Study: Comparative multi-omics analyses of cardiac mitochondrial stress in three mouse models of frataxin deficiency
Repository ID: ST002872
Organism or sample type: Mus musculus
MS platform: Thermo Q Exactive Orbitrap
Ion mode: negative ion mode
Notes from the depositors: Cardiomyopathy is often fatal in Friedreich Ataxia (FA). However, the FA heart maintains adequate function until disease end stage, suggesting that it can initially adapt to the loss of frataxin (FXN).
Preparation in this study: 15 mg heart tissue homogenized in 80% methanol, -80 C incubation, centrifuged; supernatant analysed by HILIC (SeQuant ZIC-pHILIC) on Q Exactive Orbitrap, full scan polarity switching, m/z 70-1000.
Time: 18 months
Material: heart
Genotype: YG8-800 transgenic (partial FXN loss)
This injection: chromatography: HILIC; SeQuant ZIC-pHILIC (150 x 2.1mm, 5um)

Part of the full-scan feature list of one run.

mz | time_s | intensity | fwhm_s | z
190.072 | 457 | 3.0e4 | 8 | -
248.058 | 457 | 2.8e4 | 40 | -
175.025 | 458 | 2.7e4 | 37 | -
190.018 | 460 | 1.0e5 | 12 | -
173.045 | 460 | 8.9e4 | 15 | -
223.020 | 461 | 2.5e5 | 86 | 1
119.030 | 461 | 3.9e4 | 49 | -
141.011 | 461 | 3.7e4 | 28 | -
236.023 | 462 | 5.1e4 | 10 | -
449.092 | 462 | 2.9e4 | 12 | -
285.086 | 464 | 2.3e5 | 13 | 1
302.099 | 464 | 1.3e5 | 13 | 1
287.017 | 464 | 1.1e5 | 9 | -
282.119 | 464 | 8.3e4 | 13 | -
278.055 | 464 | 5.6e4 | 10 | -
373.077 | 464 | 5.0e4 | 10 | -
261.041 | 464 | 4.6e4 | 12 | -
307.068 | 464 | 4.2e4 | 14 | -
245.064 | 464 | 3.4e4 | 14 | -
278.032 | 464 | 3.3e4 | 12 | -
406.084 | 464 | 3.2e4 | 12 | -
228.009 | 465 | 1.5e5 | 61 | -
94.990 | 465 | 1.4e5 | 10 | -
145.014 | 465 | 9.2e4 | 66 | -
226.057 | 465 | 8.4e4 | 12 | -
367.089 | 465 | 8.2e4 | 13 | -
269.007 | 465 | 3.9e4 | 9 | -
347.026 | 465 | 3.6e4 | 33 | -
288.120 | 465 | 3.5e4 | 14 | -
190.036 | 466 | 3.1e5 | 61 | 1
312.112 | 466 | 1.8e5 | 9 | 1
371.149 | 466 | 7.9e4 | 10 | -
189.004 | 466 | 6.4e4 | 54 | -
319.077 | 466 | 5.3e4 | 10 | -
339.086 | 466 | 4.9e4 | 9 | -
188.036 | 466 | 4.4e4 | 13 | -
391.129 | 466 | 3.3e4 | 8 | -
83.014 | 466 | 3.2e4 | 41 | -
178.008 | 466 | 3.1e4 | 9 | -
100.012 | 466 | 2.9e4 | 47 | -
367.151 | 466 | 2.7e4 | 5 | -
230.047 | 467 | 2.6e5 | 14 | 1
340.071 | 467 | 1.2e5 | 10 | -
255.019 | 467 | 1.1e5 | 36 | -
233.022 | 467 | 1.0e5 | 11 | -
322.060 | 467 | 7.2e4 | 11 | -
206.002 | 467 | 5.3e4 | 11 | -
312.050 | 467 | 4.9e4 | 11 | -
372.058 | 467 | 4.1e4 | 11 | -
149.990 | 467 | 3.4e4 | 15 | -
141.023 | 467 | 3.4e4 | 40 | -
141.012 | 467 | 2.9e4 | 15 | -
290.055 | 469 | 4.8e4 | 11 | -
454.061 | 469 | 3.5e4 | 11 | -
227.015 | 469 | 3.5e4 | 40 | -
208.000 | 469 | 2.8e4 | 18 | -
370.045 | 470 | 5.5e4 | 10 | -
401.123 | 470 | 2.8e4 | 9 | -
101.024 | 471 | 3.6e5 | 153 | -
262.996 | 471 | 5.7e4 | 12 | -
292.031 | 471 | 4.9e4 | 31 | -
179.017 | 471 | 4.8e4 | 12 | -
79.957 | 471 | 3.9e4 | 12 | -
237.008 | 471 | 3.9e4 | 35 | -
122.025 | 472 | 2.0e5 | 32 | -
200.000 | 472 | 5.7e4 | 10 | -
150.042 | 472 | 4.7e4 | 15 | -
260.021 | 472 | 4.6e4 | 12 | -
216.985 | 474 | 8.8e4 | 12 | -
256.020 | 474 | 3.6e4 | 39 | -
255.012 | 474 | 3.6e4 | 37 | -
202.026 | 475 | 8.1e4 | 71 | -
141.023 | 475 | 3.4e4 | 10 | -
160.061 | 476 | 4.1e5 | 12 | 1
141.011 | 476 | 3.6e4 | 18 | -
117.929 | 476 | 3.1e4 | 22 | -
125.900 | 476 | 3.1e4 | 15 | -
352.089 | 476 | 3.0e4 | 10 | -
172.958 | 478 | 1.9e5 | 69 | -
263.012 | 479 | 7.2e4 | 67 | -
381.009 | 479 | 3.0e4 | 39 | -
180.030 | 479 | 2.9e4 | 82 | -
142.998 | 480 | 3.2e5 | 14 | -
424.085 | 480 | 9.7e4 | 13 | -
286.974 | 481 | 4.1e4 | 18 | -
232.979 | 481 | 4.0e4 | 47 | -
173.957 | 481 | 3.3e4 | 12 | -
290.945 | 483 | 7.2e4 | 33 | -
239.066 | 483 | 5.0e4 | 9 | -
274.112 | 483 | 4.1e4 | 8 | -
395.042 | 483 | 2.8e4 | 9 | -
288.986 | 484 | 3.0e5 | 18 | -
365.031 | 484 | 1.1e5 | 45 | -
190.014 | 484 | 7.6e4 | 27 | -
263.111 | 484 | 6.7e4 | 11 | -
328.045 | 484 | 5.8e4 | 10 | -
345.015 | 484 | 5.4e4 | 25 | -
469.029 | 484 | 4.3e4 | 6 | -
289.986 | 484 | 4.2e4 | 14 | -
177.957 | 484 | 3.7e4 | 5 | -
211.009 | 484 | 3.4e4 | 15 | -
215.129 | 484 | 3.4e4 | 12 | -
76.012 | 484 | 2.8e4 | 65 | -
296.073 | 485 | 1.6e5 | 14 | -
246.981 | 485 | 1.1e5 | 47 | -
146.082 | 485 | 7.7e4 | 13 | -
313.039 | 485 | 7.1e4 | 21 | -
192.998 | 485 | 6.1e4 | 15 | -
187.053 | 485 | 5.4e4 | 10 | -
283.041 | 485 | 5.3e4 | 13 | -
148.980 | 485 | 4.1e4 | 12 | -
233.078 | 486 | 2.9e5 | 13 | -
269.055 | 486 | 1.9e5 | 13 | -
143.046 | 486 | 1.2e5 | 13 | -
281.051 | 486 | 1.0e5 | 18 | -
203.014 | 486 | 7.9e4 | 9 | -
280.067 | 486 | 6.7e4 | 18 | -
222.011 | 486 | 6.2e4 | 9 | -
261.047 | 488 | 1.6e5 | 15 | 1
293.033 | 488 | 1.6e5 | 7 | -
270.975 | 488 | 1.3e5 | 16 | -
287.990 | 488 | 9.6e4 | 15 | -
114.024 | 488 | 8.9e4 | 14 | -
128.072 | 488 | 8.1e4 | 13 | -
217.012 | 488 | 7.4e4 | 14 | -
298.989 | 488 | 5.2e4 | 11 | -
277.024 | 488 | 5.0e4 | 10 | -
335.034 | 488 | 2.8e4 | 13 | -
89.033 | 489 | 3.1e5 | 5 | -
115.020 | 489 | 2.8e5 | 16 | -
125.001 | 489 | 1.8e5 | 10 | -
89.018 | 489 | 1.6e5 | 14 | -
305.023 | 489 | 1.6e5 | 67 | -
71.014 | 489 | 1.5e5 | 17 | -
174.002 | 489 | 1.3e5 | 18 | -
271.052 | 489 | 6.7e4 | 13 | -
312.130 | 489 | 5.3e4 | 7 | -
360.072 | 489 | 2.8e4 | 11 | -
231.036 | 490 | 1.6e5 | 23 | -
146.983 | 490 | 1.4e5 | 14 | -
300.112 | 490 | 1.2e5 | 14 | -
352.105 | 490 | 1.2e5 | 71 | -
291.057 | 490 | 1.0e5 | 10 | -
126.998 | 490 | 7.1e4 | 10 | -
925.708 | 490 | 6.3e4 | 10 | -
144.045 | 490 | 5.6e4 | 6 | -
247.014 | 490 | 5.1e4 | 16 | -
260.072 | 491 | 8.8e4 | 11 | -
255.108 | 491 | 7.0e4 | 10 | -
185.012 | 491 | 4.4e4 | 16 | -
83.014 | 491 | 3.4e4 | 7 | -
222.098 | 493 | 3.0e5 | 12 | 1
258.075 | 493 | 2.3e5 | 10 | -
285.094 | 493 | 1.2e5 | 11 | -
387.026 | 493 | 6.7e4 | 39 | -
328.984 | 493 | 5.8e4 | 17 | -
447.034 | 493 | 5.5e4 | 13 | -
264.052 | 494 | 8.4e4 | 11 | -
92.032 | 494 | 5.4e4 | 14 | -
162.023 | 494 | 3.8e4 | 12 | -
89.004 | 495 | 2.8e5 | 8 | -
225.098 | 495 | 2.4e5 | 9 | -
263.094 | 495 | 1.4e5 | 9 | -
208.935 | 495 | 9.6e4 | 15 | -
223.039 | 495 | 6.0e4 | 7 | -
146.046 | 495 | 5.6e4 | 9 | -
204.970 | 495 | 4.2e4 | 16 | -
292.031 | 495 | 2.9e4 | 31 | -
137.987 | 495 | 2.8e4 | 15 | -
114.056 | 496 | 3.2e5 | 6 | -
136.999 | 496 | 2.9e5 | 108 | -
194.046 | 496 | 1.4e5 | 10 | -
140.969 | 496 | 1.3e5 | 10 | -
114.936 | 496 | 8.7e4 | 70 | -
228.072 | 496 | 8.7e4 | 8 | -
136.892 | 496 | 4.9e4 | 19 | -
156.963 | 496 | 4.8e4 | 8 | -
282.156 | 496 | 4.3e4 | 9 | -
121.004 | 496 | 3.4e4 | 37 | -
163.999 | 496 | 2.9e4 | 33 | -
125.900 | 496 | 2.8e4 | 6 | -
116.928 | 498 | 3.8e5 | 33 | -
194.906 | 498 | 2.5e5 | 12 | -
122.025 | 498 | 2.1e5 | 25 | -
134.895 | 498 | 1.4e5 | 45 | -
172.062 | 498 | 6.4e4 | 14 | -
170.997 | 498 | 5.3e4 | 15 | -
176.981 | 498 | 4.3e4 | 6 | -
192.023 | 498 | 3.6e4 | 11 | -
134.028 | 498 | 3.5e4 | 8 | -
117.929 | 498 | 3.4e4 | 12 | -
280.978 | 498 | 3.2e4 | 58 | -
229.000 | 498 | 2.9e4 | 15 | -
217.035 | 498 | 2.8e4 | 9 | -
142.998 | 499 | 4.0e5 | 15 | -
118.969 | 499 | 7.4e4 | 48 | -
299.006 | 499 | 5.9e4 | 17 | -
229.997 | 499 | 5.9e4 | 10 | -
340.086 | 499 | 4.3e4 | 10 | -
174.030 | 499 | 4.3e4 | 8 | -
